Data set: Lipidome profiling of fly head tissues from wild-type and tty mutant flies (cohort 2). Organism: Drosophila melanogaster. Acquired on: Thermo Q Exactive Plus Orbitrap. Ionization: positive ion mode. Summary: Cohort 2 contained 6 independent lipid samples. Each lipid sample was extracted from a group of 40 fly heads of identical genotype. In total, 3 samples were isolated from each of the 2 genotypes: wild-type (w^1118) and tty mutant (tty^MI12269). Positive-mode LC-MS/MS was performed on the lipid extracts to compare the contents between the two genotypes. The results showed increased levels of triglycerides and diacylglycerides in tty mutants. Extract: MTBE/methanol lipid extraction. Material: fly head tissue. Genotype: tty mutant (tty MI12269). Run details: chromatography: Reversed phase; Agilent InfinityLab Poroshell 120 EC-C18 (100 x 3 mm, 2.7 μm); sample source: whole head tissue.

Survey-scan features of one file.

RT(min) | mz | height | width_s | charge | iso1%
8.24 | 504.319 | 3.2e5 | 14 | 1 | 24
8.24 | 372.241 | 2.3e5 | 16 | - | -
8.24 | 691.334 | 1.5e5 | 12 | - | -
8.24 | 864.624 | 1.2e5 | 14 | - | -
8.24 | 470.332 | 1.2e5 | 11 | - | -
8.24 | 426.305 | 1.1e5 | 12 | - | -
8.25 | 310.235 | 1.9e5 | 12 | - | -
8.25 | 317.208 | 1.2e5 | 13 | - | -
8.25 | 461.297 | 1.2e5 | 15 | - | -
8.25 | 528.374 | 1.1e5 | 15 | 2 | 80
8.25 | 424.290 | 4.2e5 | 13 | 2 | 56
8.25 | 589.211 | 3.5e5 | 13 | 1 | 30
8.26 | 606.237 | 7.0e5 | 13 | 1 | 34
8.26 | 676.315 | 5.4e5 | 11 | - | -
8.26 | 352.305 | 4.1e5 | 22 | - | -
8.26 | 690.331 | 3.5e5 | 10 | - | -
8.26 | 357.261 | 3.4e5 | 17 | - | -
8.26 | 835.501 | 2.9e5 | 10 | 1 | 39
8.26 | 835.580 | 1.1e5 | 11 | - | -
8.26 | 426.768 | 1.0e5 | 7 | - | -
8.27 | 821.601 | 1.2e5 | 13 | - | -
8.28 | 498.272 | 1.1e5 | 16 | - | -
8.29 | 677.318 | 2.1e5 | 11 | - | -
8.30 | 336.310 | 3.0e5 | 17 | - | -
8.30 | 568.710 | 1.2e5 | 13 | - | -
8.31 | 301.177 | 1.9e5 | 12 | - | -
8.31 | 506.360 | 1.6e5 | 14 | - | -
8.31 | 419.315 | 1.6e5 | 17 | - | -
8.31 | 317.151 | 1.1e5 | 12 | - | -
8.31 | 353.309 | 1.1e5 | 18 | - | -
8.32 | 621.439 | 5.5e5 | 11 | 1 | 22
8.32 | 791.475 | 4.5e5 | 10 | - | -
8.32 | 790.551 | 3.5e5 | 12 | 1 | 38
8.32 | 820.598 | 2.4e5 | 12 | - | -
8.32 | 402.277 | 2.4e5 | 12 | 2 | 49
8.32 | 625.391 | 2.3e5 | 9 | - | -
8.32 | 822.035 | 2.3e5 | 9 | - | -
8.32 | 843.546 | 2.2e5 | 10 | - | -
8.32 | 834.577 | 2.0e5 | 12 | - | -
8.32 | 777.575 | 2.1e5 | 9 | - | -
